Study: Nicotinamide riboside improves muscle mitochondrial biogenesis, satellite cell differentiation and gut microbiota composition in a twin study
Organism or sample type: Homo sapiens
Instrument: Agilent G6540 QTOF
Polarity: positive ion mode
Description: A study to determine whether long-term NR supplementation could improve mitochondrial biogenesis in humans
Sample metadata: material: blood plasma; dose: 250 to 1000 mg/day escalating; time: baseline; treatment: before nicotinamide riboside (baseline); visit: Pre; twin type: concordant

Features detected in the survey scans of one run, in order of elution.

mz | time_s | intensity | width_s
210.162 | 90 | 5.7e2 | 3
999.645 | 90 | 5.0e2 | 4
364.305 | 90 | 4.8e2 | 6
440.385 | 90 | 4.6e2 | 7
675.547 | 90 | 4.2e2 | 7
220.133 | 90 | 4.1e2 | 5
504.307 | 91 | 1.4e3 | 4
336.317 | 91 | 1.2e3 | 5
640.318 | 91 | 1.0e3 | 4
504.340 | 91 | 1.0e3 | 4
1126.511 | 91 | 5.8e2 | 2
1206.434 | 91 | 5.4e2 | 2
195.147 | 91 | 5.0e2 | 10
834.603 | 91 | 4.5e2 | 7
234.221 | 91 | 4.1e2 | 20
283.174 | 91 | 3.9e2 | 5
132.102 | 92 | 1.9e3 | 4
492.308 | 92 | 1.6e3 | 5
339.345 | 92 | 1.5e3 | 9
391.284 | 92 | 8.1e2 | 7
285.298 | 92 | 7.7e2 | 9
59.060 | 92 | 5.6e2 | 13
208.169 | 92 | 4.8e2 | 10
532.442 | 92 | 4.4e2 | 6
834.595 | 92 | 4.3e2 | 7
813.009 | 92 | 9.3e2 | 7
307.147 | 92 | 6.8e2 | 4
711.101 | 92 | 6.6e2 | 6
195.185 | 92 | 5.3e2 | 7
234.096 | 92 | 4.3e2 | 5
256.263 | 92 | 3.9e2 | 5
89.060 | 92 | 3.8e2 | 7
159.028 | 93 | 1.5e3 | 4
227.170 | 93 | 1.2e3 | 7
175.000 | 93 | 6.5e2 | 3
365.344 | 93 | 4.2e2 | 7
354.337 | 93 | 3.8e2 | 8
963.642 | 93 | 2.0e3 | 4
815.006 | 93 | 6.6e2 | 8
300.200 | 93 | 4.8e2 | 20
171.149 | 93 | 4.1e2 | 9
244.190 | 94 | 1.4e3 | 10
60.080 | 94 | 7.6e2 | 3
351.329 | 94 | 6.4e2 | 34
358.093 | 94 | 5.4e2 | 13
289.292 | 94 | 5.2e2 | 10
312.159 | 94 | 5.1e2 | 10
394.315 | 94 | 4.5e2 | 5
193.142 | 94 | 4.3e2 | 7
185.083 | 94 | 3.9e2 | 5
176.143 | 94 | 3.9e2 | 4
188.071 | 95 | 1.8e3 | 4
316.319 | 95 | 6.1e2 | 10
136.050 | 95 | 5.9e2 | 7
203.062 | 95 | 5.9e2 | 5
146.059 | 95 | 4.4e2 | 7
515.413 | 95 | 4.4e2 | 9
347.311 | 95 | 4.4e2 | 5
786.975 | 95 | 4.2e2 | 4
454.374 | 95 | 4.2e2 | 3
266.107 | 95 | 4.2e2 | 9
197.129 | 95 | 3.8e2 | 7
242.222 | 96 | 6.2e2 | 6
425.369 | 96 | 6.2e2 | 12
440.380 | 96 | 6.0e2 | 32
464.282 | 96 | 4.5e2 | 4
528.431 | 96 | 3.8e2 | 10
130.049 | 97 | 6.1e2 | 6
116.107 | 97 | 4.3e2 | 6
466.293 | 97 | 1.0e3 | 6
540.366 | 97 | 1.0e3 | 5
109.076 | 97 | 6.3e2 | 13
181.168 | 97 | 4.5e2 | 12
254.120 | 97 | 4.4e2 | 3
707.496 | 97 | 4.3e2 | 7
370.209 | 98 | 2.1e3 | 3
295.105 | 98 | 1.5e3 | 3
59.073 | 98 | 5.4e2 | 2
396.359 | 98 | 5.0e2 | 15
386.123 | 98 | 4.4e2 | 10
292.154 | 98 | 6.7e2 | 4
223.217 | 98 | 4.1e2 | 11
454.331 | 99 | 7.4e2 | 4
243.207 | 99 | 6.8e2 | 14
147.077 | 99 | 4.7e2 | 4
122.054 | 100 | 9.0e2 | 7
229.195 | 100 | 5.8e2 | 16
237.232 | 100 | 5.5e2 | 7
312.156 | 100 | 7.8e2 | 14
708.497 | 100 | 4.6e2 | 11
585.228 | 100 | 4.2e2 | 7
466.328 | 101 | 1.4e3 | 5
226.180 | 101 | 1.1e3 | 14
136.051 | 101 | 5.6e2 | 4
143.118 | 101 | 1.7e3 | 8
227.174 | 102 | 1.2e3 | 34
808.579 | 102 | 6.1e2 | 9
777.691 | 102 | 6.0e2 | 4
208.134 | 102 | 5.0e2 | 8
340.352 | 102 | 5.0e2 | 27
